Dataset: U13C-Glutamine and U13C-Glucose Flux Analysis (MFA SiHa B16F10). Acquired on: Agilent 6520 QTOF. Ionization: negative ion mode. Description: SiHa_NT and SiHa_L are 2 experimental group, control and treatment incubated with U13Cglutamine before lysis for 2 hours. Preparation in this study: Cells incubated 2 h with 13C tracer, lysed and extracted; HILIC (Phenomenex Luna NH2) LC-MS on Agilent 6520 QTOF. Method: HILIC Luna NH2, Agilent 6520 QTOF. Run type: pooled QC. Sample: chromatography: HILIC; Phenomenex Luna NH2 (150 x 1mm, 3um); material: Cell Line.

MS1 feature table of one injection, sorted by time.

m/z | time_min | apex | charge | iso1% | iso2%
538.113 | 13.83 | 3.0e3 | - | - | -
319.095 | 13.83 | 2.5e3 | - | - | -
361.052 | 13.83 | 2.5e3 | - | - | -
233.065 | 13.83 | 2.3e3 | - | - | -
228.051 | 13.83 | 2.1e3 | - | - | -
470.027 | 13.83 | 1.9e3 | - | - | -
153.068 | 13.83 | 1.5e3 | - | - | -
210.025 | 13.83 | 1.4e3 | - | - | -
535.104 | 13.83 | 1.3e3 | - | - | -
341.130 | 13.83 | 1.2e3 | - | - | -
131.047 | 13.84 | 3.6e3 | - | - | -
340.075 | 13.84 | 3.5e3 | - | - | -
533.097 | 13.84 | 2.8e3 | 1 | 33 | -
285.999 | 13.84 | 2.8e3 | - | - | -
316.085 | 13.84 | 2.5e3 | - | - | -
338.067 | 13.84 | 2.4e3 | - | - | -
341.994 | 13.84 | 1.7e3 | - | - | -
363.057 | 13.84 | 1.6e3 | - | - | -
558.088 | 13.84 | 1.4e3 | - | - | -
363.977 | 13.84 | 1.3e3 | - | - | -
409.072 | 13.84 | 1.2e3 | - | - | -
339.070 | 13.86 | 2.7e3 | - | - | -
555.078 | 13.86 | 2.2e3 | 1 | 41 | -
324.111 | 13.86 | 2.0e3 | - | - | -
560.095 | 13.86 | 1.9e3 | - | - | -
346.094 | 13.86 | 1.4e3 | - | - | -
319.145 | 13.86 | 1.3e3 | - | - | -
536.105 | 13.86 | 1.3e3 | - | - | -
404.055 | 13.88 | 2.6e3 | - | - | -
277.002 | 13.88 | 1.7e3 | - | - | -
233.062 | 13.89 | 2.3e3 | - | - | -
291.016 | 13.89 | 2.1e3 | - | - | -
399.039 | 13.89 | 1.5e3 | - | - | -
211.032 | 13.91 | 1.2e3 | - | - | -
255.042 | 13.93 | 2.4e3 | - | - | -
347.014 | 13.93 | 1.4e3 | - | - | -
319.002 | 13.94 | 2.3e3 | - | - | -
276.943 | 13.94 | 1.4e3 | - | - | -
228.048 | 13.94 | 1.2e3 | - | - | -
384.980 | 13.96 | 1.6e3 | - | - | -
368.988 | 13.96 | 1.3e3 | - | - | -
831.134 | 13.96 | 1.2e3 | 1 | 37 | -
313.987 | 13.98 | 2.4e3 | - | - | -
248.974 | 13.98 | 2.1e3 | - | - | -
419.950 | 13.98 | 1.2e3 | - | - | -
379.957 | 13.99 | 1.8e3 | - | - | -
247.048 | 14.01 | 1.7e3 | - | - | -
208.066 | 14.01 | 1.5e3 | - | - | -
836.153 | 14.01 | 1.4e3 | - | - | -
545.071 | 14.03 | 4.1e3 | 1 | 22 | 18
567.053 | 14.03 | 2.4e3 | 1 | 23 | -
550.087 | 14.04 | 1.5e3 | - | - | -
684.084 | 14.06 | 2.7e3 | 1 | 32 | -
233.054 | 14.06 | 2.1e3 | - | - | -
227.101 | 14.06 | 1.2e3 | - | - | -
706.053 | 14.08 | 1.8e3 | 1 | 38 | -
185.092 | 14.08 | 1.3e3 | - | - | -
211.078 | 14.08 | 1.2e3 | - | - | -
134.975 | 14.09 | 2.9e3 | - | - | -
667.119 | 14.09 | 2.8e3 | - | - | -
728.047 | 14.09 | 1.2e3 | - | - | -
253.023 | 14.11 | 2.4e3 | - | - | -
584.017 | 14.11 | 1.2e3 | - | - | -
724.076 | 14.13 | 2.0e3 | 1 | 29 | -
222.928 | 14.13 | 1.3e3 | - | - | -
233.924 | 14.13 | 1.2e3 | - | - | -
541.058 | 14.14 | 3.1e3 | 1 | 46 | -
349.011 | 14.14 | 1.4e3 | - | - | -
232.068 | 14.14 | 1.2e3 | - | - | -
243.044 | 14.16 | 3.8e3 | - | - | -
276.942 | 14.16 | 1.6e3 | - | - | -
192.071 | 14.18 | 1.5e3 | - | - | -
198.914 | 14.18 | 1.5e3 | - | - | -
334.897 | 14.19 | 2.6e3 | - | - | -
285.099 | 14.19 | 2.1e3 | - | - | -
164.967 | 14.19 | 1.5e3 | - | - | -
162.962 | 14.19 | 1.4e3 | - | - | -
400.870 | 14.19 | 1.3e3 | - | - | -
158.951 | 14.19 | 1.2e3 | - | - | -
233.049 | 14.21 | 2.6e3 | - | - | -
349.009 | 14.21 | 1.6e3 | - | - | -
230.929 | 14.23 | 1.3e3 | - | - | -
202.055 | 14.23 | 1.3e3 | - | - | -
285.048 | 14.24 | 1.9e3 | - | - | -
806.983 | 14.24 | 1.2e3 | - | - | -
244.908 | 14.26 | 1.3e3 | - | - | -
216.923 | 14.28 | 2.0e3 | - | - | -
254.910 | 14.28 | 1.9e3 | - | - | -
164.972 | 14.28 | 1.4e3 | - | - | -
274.055 | 14.28 | 1.2e3 | - | - | -
138.945 | 14.29 | 3.2e3 | - | - | -
289.066 | 14.29 | 1.8e3 | - | - | -
275.106 | 14.29 | 1.4e3 | - | - | -
98.954 | 14.33 | 3.6e3 | - | - | -
174.060 | 14.33 | 1.9e3 | - | - | -
198.914 | 14.34 | 1.6e3 | - | - | -
291.100 | 14.34 | 1.5e3 | - | - | -
146.044 | 14.36 | 2.6e3 | - | - | -
208.072 | 14.36 | 1.9e3 | - | - | -
400.867 | 14.36 | 1.3e3 | - | - | -
